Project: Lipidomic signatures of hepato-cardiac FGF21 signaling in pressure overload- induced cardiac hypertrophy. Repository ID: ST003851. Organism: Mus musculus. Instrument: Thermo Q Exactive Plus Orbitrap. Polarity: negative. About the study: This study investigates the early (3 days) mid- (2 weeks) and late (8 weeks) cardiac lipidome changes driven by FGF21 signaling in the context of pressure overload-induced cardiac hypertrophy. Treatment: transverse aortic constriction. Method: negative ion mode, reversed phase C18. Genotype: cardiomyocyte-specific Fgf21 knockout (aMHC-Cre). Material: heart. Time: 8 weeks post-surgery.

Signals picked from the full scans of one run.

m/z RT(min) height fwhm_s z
218.877 0.12 1.4e5 4 -
161.893 0.23 3.1e5 10 -
210.848 0.26 6.2e4 6 -
198.903 0.27 2.3e5 9 -
176.858 0.27 6.0e4 17 -
258.901 0.29 3.7e5 5 -
158.081 0.29 2.6e5 6 -
218.877 0.29 1.5e5 18 -
161.893 0.40 3.4e5 6 -
176.858 0.43 6.3e4 4 -
198.903 0.49 3.0e5 12 -
179.859 0.51 3.9e5 6 -
182.860 0.51 3.6e5 13 -
209.849 0.51 3.0e5 23 -
182.856 0.51 2.9e5 6 -
210.848 0.51 2.9e5 8 -
206.850 0.51 2.7e5 24 -
176.858 0.51 2.7e5 13 -
234.819 0.51 2.5e5 9 -
211.849 0.51 2.0e5 8 -
214.851 0.51 1.8e5 24 -
179.856 0.51 1.8e5 6 -
180.855 0.51 1.7e5 6 -
181.856 0.51 1.1e5 16 -
178.855 0.51 8.5e4 12 -
151.888 0.51 6.9e4 13 -
238.932 0.54 2.6e5 8 -
243.077 0.54 8.3e4 11 -
859.589 0.54 8.3e4 8 -
203.940 0.58 2.5e5 9 -
217.011 0.58 1.2e5 11 -
192.928 0.58 1.1e5 7 -
247.021 0.58 1.0e5 10 -
231.009 0.58 9.2e4 11 -
260.969 0.59 2.3e5 5 -
218.977 0.59 1.8e5 5 -
259.972 0.59 1.4e5 5 -
173.029 0.59 8.4e4 8 -
249.000 0.59 8.0e4 9 -
180.889 0.59 7.1e4 17 -
187.096 0.62 3.6e5 6 -
160.885 0.62 2.8e5 10 -
240.911 0.62 2.1e5 27 -
218.877 0.62 2.1e5 6 -
184.863 0.62 2.0e5 11 -
173.081 0.62 1.4e5 8 -
158.919 0.62 1.2e5 6 -
152.885 0.62 1.1e5 24 -
201.112 0.62 1.1e5 10 -
387.008 0.62 7.2e4 9 -
169.086 0.62 7.2e4 7 -
243.953 0.62 5.9e4 19 -
150.888 0.66 2.7e5 25 -
174.955 0.66 1.5e5 12 -
274.957 0.66 1.3e5 6 -
244.904 0.66 9.5e4 39 -
175.968 0.66 8.1e4 12 -
215.128 0.66 6.7e4 9 -
291.947 0.68 7.2e4 10 -
289.949 0.69 2.3e5 7 -
306.939 0.69 1.1e5 7 -
244.829 0.69 6.3e4 17 -
192.958 0.71 1.4e5 16 -
324.898 0.71 8.8e4 14 -
341.887 0.71 7.0e4 8 -
314.869 0.71 6.5e4 7 -
167.107 0.71 6.3e4 6 -
335.857 0.72 2.2e5 35 -
173.117 0.72 7.5e4 5 -
193.086 0.72 5.8e4 3 -
209.948 0.73 1.4e5 17 -
223.133 0.73 1.0e5 4 -
177.091 0.73 8.6e4 4 -
311.223 0.73 8.4e4 4 -
211.133 0.73 6.8e4 8 -
471.056 0.74 3.3e5 3 -
396.099 0.74 2.8e5 3 -
465.057 0.74 2.3e5 3 -
237.113 0.74 1.7e5 3 -
425.091 0.74 1.3e5 4 -
300.865 0.74 6.6e4 10 -
198.863 0.77 3.8e5 36 -
202.856 0.77 2.0e5 36 -
753.131 0.77 1.8e5 4 -
174.955 0.77 1.8e5 175 -
639.153 0.77 1.7e5 4 -
208.848 0.77 1.1e5 9 -
207.138 0.77 9.6e4 4 -
302.865 0.77 8.9e4 25 -
249.826 0.77 6.3e4 12 -
295.155 0.77 6.2e4 6 -
184.858 0.77 6.2e4 24 -
248.826 0.78 3.6e5 36 -
239.067 0.78 3.2e5 4 -
241.825 0.78 9.8e4 21 -
243.196 0.78 8.6e4 3 -
297.147 0.78 8.3e4 9 -
313.239 0.79 1.0e5 4 -
170.832 0.79 9.6e4 12 -
158.885 0.80 3.3e5 14 -
194.081 0.80 1.5e5 7 -
279.164 0.80 1.5e5 4 -
218.877 0.80 1.5e5 11 -
309.175 0.80 1.2e5 3 -
311.164 0.81 3.4e5 5 1
330.857 0.81 2.8e5 37 -
212.849 0.81 2.6e5 14 -
210.848 0.81 1.8e5 24 -
190.858 0.81 1.6e5 25 -
394.297 0.81 1.3e5 3 -
192.855 0.81 9.4e4 22 -
204.878 0.81 9.1e4 37 -
201.879 0.81 7.7e4 34 -
177.907 0.81 7.6e4 34 -
314.869 0.81 6.6e4 6 -
219.832 0.81 6.0e4 27 -
225.185 0.81 6.0e4 4 -
269.212 0.83 8.1e4 5 -
214.846 0.83 8.0e4 18 -
168.835 0.83 6.7e4 16 -
206.878 0.83 6.1e4 19 -
586.316 0.84 2.1e5 4 1
353.201 0.84 8.3e4 4 -
239.165 0.85 1.1e5 3 -
176.858 0.85 1.1e5 16 -
251.202 0.85 8.2e4 3 -
341.887 0.85 6.3e4 10 -
295.228 0.87 2.9e5 4 1
484.328 0.87 1.7e5 3 -
197.851 0.87 9.7e4 27 -
507.273 0.87 5.9e4 3 -
562.315 0.88 1.6e5 5 1
161.912 0.88 1.2e5 36 -
195.854 0.88 8.4e4 13 -
293.180 0.90 1.6e5 4 -
233.154 0.92 3.3e5 6 -
552.310 0.92 1.6e5 3 -
610.193 0.94 1.6e5 5 -
611.191 0.94 1.5e5 6 -
576.243 0.94 8.1e4 5 -
158.081 0.95 3.1e5 84 -
640.326 0.95 1.4e5 4 -
205.877 0.95 8.8e4 34 -
538.315 0.97 2.9e5 5 1
271.228 0.97 2.1e5 5 -
218.877 0.97 1.4e5 10 -
528.309 0.97 6.4e4 4 -
614.347 0.99 2.5e5 4 1
504.310 0.99 2.2e5 8 -
713.260 0.99 1.1e5 6 -
860.591 0.99 1.0e5 8 -
253.217 0.99 9.7e4 4 -
678.309 0.99 9.6e4 7 -
156.897 0.99 7.7e4 15 -
554.302 0.99 6.9e4 7 -
712.262 1.00 7.5e4 6 -
319.228 1.01 8.3e4 4 -
297.244 1.02 1.7e5 6 -
486.344 1.02 7.5e4 5 -
514.320 1.04 2.5e5 7 1
528.273 1.04 1.7e5 4 -
526.294 1.04 1.7e5 3 1
218.877 1.04 1.5e5 7 -
245.894 1.05 2.7e5 21 -
488.304 1.05 2.6e5 4 1
279.233 1.05 2.6e5 4 1
468.333 1.05 6.2e4 3 -
279.006 1.05 5.9e4 19 -
526.315 1.06 2.1e5 4 -
485.328 1.06 9.8e4 3 -
160.917 1.06 6.4e4 33 -
590.347 1.08 3.5e5 7 1
164.894 1.08 3.5e5 49 -
536.300 1.08 2.9e5 4 1
217.878 1.08 2.7e5 26 -
171.884 1.08 1.5e5 25 -
554.289 1.08 9.4e4 4 -
301.866 1.08 8.0e4 9 -
504.274 1.08 5.9e4 3 -
464.270 1.09 3.3e5 3 -
178.858 1.09 1.6e5 7 -
250.145 1.09 1.0e5 4 -
416.375 1.10 8.8e4 4 -
161.893 1.11 3.0e5 5 -
321.220 1.13 1.4e5 12 -
249.149 1.13 1.1e5 4 -
623.158 1.13 8.8e4 4 -
176.858 1.13 8.5e4 10 -
566.204 1.14 9.3e4 4 -
680.378 1.14 8.8e4 5 -
337.856 1.14 6.6e4 34 -
267.233 1.14 6.1e4 4 -
465.273 1.15 3.8e5 5 -
929.565 1.15 3.2e5 3 1
567.201 1.15 1.7e5 5 -
564.204 1.15 1.6e5 5 -
959.612 1.15 1.5e5 6 -
613.207 1.15 1.5e5 4 -
612.209 1.15 1.3e5 4 -
532.266 1.15 6.9e4 5 -
